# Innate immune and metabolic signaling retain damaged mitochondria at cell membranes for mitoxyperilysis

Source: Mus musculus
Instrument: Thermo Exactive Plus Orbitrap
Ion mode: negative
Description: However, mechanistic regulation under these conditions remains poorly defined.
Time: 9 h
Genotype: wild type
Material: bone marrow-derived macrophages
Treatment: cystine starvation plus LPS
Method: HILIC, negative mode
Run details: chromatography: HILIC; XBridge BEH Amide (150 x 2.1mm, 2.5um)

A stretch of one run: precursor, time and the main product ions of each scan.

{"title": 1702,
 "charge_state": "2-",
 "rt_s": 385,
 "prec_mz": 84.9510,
 "msms": [[68.9558, 4], [84.9510, 100]]}

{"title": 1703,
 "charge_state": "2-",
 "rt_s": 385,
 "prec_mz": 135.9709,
 "msms": [[80.9650, 6], [109.9420, 60], [135.9710, 100]]}

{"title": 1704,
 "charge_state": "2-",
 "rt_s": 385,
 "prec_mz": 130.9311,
 "msms": [[85.0657, 10], [87.0449, 37], [113.0242, 2], [113.0608, 13], [130.9312, 100]]}

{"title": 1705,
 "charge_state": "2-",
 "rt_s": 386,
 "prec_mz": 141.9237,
 "msms": [[59.0133, 8], [60.0166, 10], [99.9258, 100], [109.9339, 63], [141.9237, 27]]}

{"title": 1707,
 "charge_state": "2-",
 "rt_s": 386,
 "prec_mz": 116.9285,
 "msms": [[99.9258, 11], [116.9286, 100]]}

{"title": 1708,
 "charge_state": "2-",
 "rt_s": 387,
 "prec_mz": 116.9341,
 "msms": [[99.9258, 100]]}

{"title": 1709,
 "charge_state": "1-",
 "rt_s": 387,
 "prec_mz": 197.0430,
 "msms": [[71.0498, 6], [115.0401, 100]]}

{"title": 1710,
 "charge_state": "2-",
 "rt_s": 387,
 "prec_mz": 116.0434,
 "msms": [[71.0498, 31], [72.0531, 100], [98.0330, 19], [99.9258, 57], [116.0434, 70]]}

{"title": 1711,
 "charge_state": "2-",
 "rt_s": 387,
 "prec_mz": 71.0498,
 "msms": [[50.5978, 3], [59.2431, 3], [69.0341, 5], [71.0498, 100], [80.7288, 3]]}

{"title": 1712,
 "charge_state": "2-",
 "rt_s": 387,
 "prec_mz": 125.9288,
 "msms": [[56.9798, 5], [57.9750, 2], [125.9289, 100]]}

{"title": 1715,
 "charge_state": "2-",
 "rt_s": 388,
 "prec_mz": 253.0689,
 "msms": [[71.0499, 7], [115.0400, 100]]}

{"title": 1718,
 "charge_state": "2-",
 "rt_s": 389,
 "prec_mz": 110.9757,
 "msms": [[79.9570, 9], [80.9649, 1], [95.9522, 2], [98.2902, 1], [110.9757, 100]]}

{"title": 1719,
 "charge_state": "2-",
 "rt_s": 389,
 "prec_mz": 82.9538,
 "msms": [[66.9587, 4], [82.9539, 100]]}

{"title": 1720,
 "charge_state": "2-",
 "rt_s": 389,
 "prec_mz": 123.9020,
 "msms": [[79.9570, 2], [80.9564, 1], [94.9807, 1], [95.9802, 1], [95.9842, 1], [123.9020, 100]]}

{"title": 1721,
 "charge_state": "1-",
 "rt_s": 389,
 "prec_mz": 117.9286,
 "msms": [[100.9259, 10], [117.9287, 100]]}

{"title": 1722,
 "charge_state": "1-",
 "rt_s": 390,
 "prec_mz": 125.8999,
 "msms": [[56.9798, 2], [57.9750, 1], [125.8998, 100]]}

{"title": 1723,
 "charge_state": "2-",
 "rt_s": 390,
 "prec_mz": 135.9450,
 "msms": [[80.9649, 10], [109.9420, 76], [135.9451, 100]]}

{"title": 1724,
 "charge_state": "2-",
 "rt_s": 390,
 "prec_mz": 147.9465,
 "msms": [[103.9567, 100], [147.9465, 6]]}

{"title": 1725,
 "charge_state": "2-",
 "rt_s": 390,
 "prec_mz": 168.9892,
 "msms": [[58.9941, 3], [64.4457, 4], [65.2312, 5], [65.2539, 4], [67.5532, 4], [80.9165, 5], [86.5738, 4], [134.3760, 5], [154.4108, 5], [160.3826, 5], [164.4905, 5], [166.8478, 5], [168.9894, 100]]}

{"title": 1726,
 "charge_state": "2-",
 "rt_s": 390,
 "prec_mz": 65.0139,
 "msms": [[52.8146, 1], [65.0140, 100]]}

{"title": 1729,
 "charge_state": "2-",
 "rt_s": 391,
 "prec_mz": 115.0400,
 "msms": [[71.0498, 100], [97.0294, 13], [115.0401, 60]]}

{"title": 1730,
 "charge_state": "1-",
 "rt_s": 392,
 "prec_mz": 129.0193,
 "msms": [[85.0293, 100], [129.0194, 10]]}

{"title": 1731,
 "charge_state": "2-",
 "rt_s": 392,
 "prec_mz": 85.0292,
 "msms": [[68.9558, 5], [85.0293, 100]]}

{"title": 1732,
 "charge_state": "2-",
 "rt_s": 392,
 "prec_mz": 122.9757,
 "msms": [[79.9570, 55], [94.9807, 50], [122.9758, 100]]}

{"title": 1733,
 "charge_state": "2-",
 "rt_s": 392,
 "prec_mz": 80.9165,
 "msms": [[80.9165, 100], [80.9649, 2]]}

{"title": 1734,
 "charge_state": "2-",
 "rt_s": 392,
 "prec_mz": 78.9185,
 "msms": [[63.9619, 1], [78.9186, 100]]}

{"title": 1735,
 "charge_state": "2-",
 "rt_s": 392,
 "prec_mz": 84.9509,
 "msms": [[68.9558, 4], [84.9510, 100]]}

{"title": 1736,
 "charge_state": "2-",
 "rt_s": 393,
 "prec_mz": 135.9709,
 "msms": [[80.9650, 6], [105.9603, 3], [109.9420, 68], [135.9710, 100]]}

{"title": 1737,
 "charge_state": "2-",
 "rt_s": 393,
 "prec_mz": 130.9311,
 "msms": [[59.0131, 2], [73.0292, 2], [85.0291, 3], [85.0657, 15], [87.0449, 45], [113.0609, 15], [129.0555, 3], [130.9312, 100]]}

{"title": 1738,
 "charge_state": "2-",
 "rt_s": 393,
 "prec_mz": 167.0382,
 "msms": [[64.3246, 1], [66.8300, 1], [75.7072, 1], [78.9184, 2], [79.9570, 13], [80.6379, 1], [80.9647, 1], [86.3193, 1], [94.2462, 1], [103.9183, 1], [108.9964, 9], [151.4592, 1], [167.0383, 100]]}

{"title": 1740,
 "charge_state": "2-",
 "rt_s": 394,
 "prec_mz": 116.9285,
 "msms": [[99.9257, 11], [116.9286, 100]]}

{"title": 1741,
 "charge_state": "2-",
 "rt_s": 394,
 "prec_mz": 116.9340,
 "msms": [[99.9258, 100]]}

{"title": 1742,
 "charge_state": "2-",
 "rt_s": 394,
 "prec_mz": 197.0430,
 "msms": [[71.0498, 10], [115.0400, 100]]}

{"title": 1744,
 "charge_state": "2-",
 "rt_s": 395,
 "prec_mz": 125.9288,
 "msms": [[57.9750, 2], [125.9289, 100]]}

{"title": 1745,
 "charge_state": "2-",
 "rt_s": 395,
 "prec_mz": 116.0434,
 "msms": [[71.0498, 27], [72.0532, 100], [98.0328, 22], [99.9257, 84], [116.0434, 66]]}

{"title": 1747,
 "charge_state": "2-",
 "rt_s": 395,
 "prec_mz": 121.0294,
 "msms": [[53.7833, 2], [58.6726, 1], [60.5701, 1], [61.9206, 1], [62.4709, 2], [76.9698, 6], [79.6382, 1], [84.7979, 1], [93.0344, 2], [99.7940, 2], [110.1212, 1], [115.8875, 2], [121.0295, 100], [139.6918, 2]]}

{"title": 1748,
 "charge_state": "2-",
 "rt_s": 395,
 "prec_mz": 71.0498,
 "msms": [[51.6203, 5], [56.3954, 6], [58.3826, 5], [71.0498, 100], [75.9901, 8], [79.2318, 6], [84.8172, 8]]}

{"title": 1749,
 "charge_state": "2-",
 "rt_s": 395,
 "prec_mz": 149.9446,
 "msms": [[105.9548, 100], [114.9362, 23], [149.9447, 9]]}

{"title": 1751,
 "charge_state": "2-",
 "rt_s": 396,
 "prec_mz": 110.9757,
 "msms": [[79.9570, 9], [80.9649, 1], [95.9523, 2], [98.2890, 1], [110.9757, 100]]}

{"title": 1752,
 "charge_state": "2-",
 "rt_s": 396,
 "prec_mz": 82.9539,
 "msms": [[66.9587, 3], [82.9539, 100]]}

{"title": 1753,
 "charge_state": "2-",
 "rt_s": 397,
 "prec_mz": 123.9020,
 "msms": [[79.9571, 4], [80.9564, 1], [94.9808, 2], [95.9841, 2], [123.9020, 100]]}

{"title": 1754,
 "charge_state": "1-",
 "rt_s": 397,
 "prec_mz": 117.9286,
 "msms": [[100.9259, 11], [117.9287, 100]]}

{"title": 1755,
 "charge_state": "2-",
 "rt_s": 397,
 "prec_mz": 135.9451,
 "msms": [[80.9648, 7], [109.9420, 83], [135.9451, 100]]}

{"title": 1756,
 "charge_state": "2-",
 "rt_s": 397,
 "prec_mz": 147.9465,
 "msms": [[103.9567, 100], [147.9465, 7]]}

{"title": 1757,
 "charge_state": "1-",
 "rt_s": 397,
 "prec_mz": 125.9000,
 "msms": [[56.9798, 1], [57.9750, 1], [125.8998, 100]]}

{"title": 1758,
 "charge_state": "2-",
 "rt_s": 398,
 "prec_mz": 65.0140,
 "msms": [[64.0061, 4], [65.0140, 100]]}

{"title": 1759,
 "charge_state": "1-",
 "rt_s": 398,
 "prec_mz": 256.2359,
 "msms": [[58.0248, 1], [62.9992, 1], [108.0520, 1], [131.8893, 1], [139.0978, 1], [145.0762, 1], [187.2414, 1], [212.0041, 1], [215.0155, 1], [256.2362, 100]]}

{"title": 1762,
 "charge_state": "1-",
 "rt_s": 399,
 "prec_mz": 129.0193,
 "msms": [[85.0292, 100], [129.0193, 11]]}

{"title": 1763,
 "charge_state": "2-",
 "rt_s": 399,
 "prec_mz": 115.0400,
 "msms": [[71.0498, 100], [97.0294, 16], [115.0400, 67]]}

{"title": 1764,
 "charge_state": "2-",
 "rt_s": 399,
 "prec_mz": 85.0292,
 "msms": [[68.9558, 4], [85.0292, 100]]}

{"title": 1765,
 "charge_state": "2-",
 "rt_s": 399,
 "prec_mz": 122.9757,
 "msms": [[64.9697, 2], [79.9570, 52], [94.9807, 50], [122.9757, 100]]}

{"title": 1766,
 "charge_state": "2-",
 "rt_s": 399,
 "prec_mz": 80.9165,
 "msms": [[80.9165, 100], [80.9649, 2]]}

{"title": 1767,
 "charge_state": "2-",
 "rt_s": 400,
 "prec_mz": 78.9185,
 "msms": [[63.9619, 1], [78.9185, 100]]}

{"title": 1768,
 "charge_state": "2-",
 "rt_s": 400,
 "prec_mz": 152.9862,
 "msms": [[76.9699, 11], [79.9570, 31], [120.9601, 100], [152.9863, 78]]}

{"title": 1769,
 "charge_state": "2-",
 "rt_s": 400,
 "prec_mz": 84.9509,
 "msms": [[68.9558, 3], [84.9509, 100]]}

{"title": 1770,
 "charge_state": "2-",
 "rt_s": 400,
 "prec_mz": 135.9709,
 "msms": [[80.9649, 6], [109.9420, 80], [135.9710, 100]]}

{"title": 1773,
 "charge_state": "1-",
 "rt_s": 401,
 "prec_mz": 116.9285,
 "msms": [[99.9257, 11], [116.9285, 100]]}

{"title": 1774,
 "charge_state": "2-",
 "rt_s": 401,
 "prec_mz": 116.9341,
 "msms": [[99.9257, 100]]}

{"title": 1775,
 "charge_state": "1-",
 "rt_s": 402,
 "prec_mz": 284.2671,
 "msms": [[63.9830, 1], [102.0920, 1], [147.0727, 1], [160.8246, 1], [212.2222, 1], [249.1931, 1], [282.7479, 1], [284.2675, 100]]}

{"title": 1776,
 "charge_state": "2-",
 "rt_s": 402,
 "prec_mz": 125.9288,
 "msms": [[56.9798, 2], [125.9289, 100]]}

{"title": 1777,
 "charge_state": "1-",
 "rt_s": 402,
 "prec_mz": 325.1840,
 "msms": [[139.8867, 1], [183.0120, 4], [187.9775, 1], [218.8575, 1], [233.8457, 1], [257.2220, 1], [288.9119, 1], [315.7545, 1], [325.1842, 100]]}

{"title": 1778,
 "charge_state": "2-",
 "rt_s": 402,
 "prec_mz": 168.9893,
 "msms": [[65.9657, 4], [66.1060, 3], [68.3123, 3], [71.3362, 3], [74.8448, 3], [80.9163, 4], [81.3922, 3], [88.6891, 4], [93.5400, 4], [95.1738, 4], [97.9318, 3], [98.4640, 4], [121.5577, 4], [122.4585, 4], [127.9863, 4], [141.1446, 4], [142.0427, 4], [153.1624, 4], [159.9289, 4], [168.9894, 100], [175.4202, 4], [185.6502, 4]]}

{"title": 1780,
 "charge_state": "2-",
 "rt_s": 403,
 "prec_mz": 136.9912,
 "msms": [[59.0132, 2], [64.9697, 3], [73.0290, 3], [79.9570, 41], [93.0345, 35], [109.9417, 2], [136.9914, 100], [148.1445, 2]]}
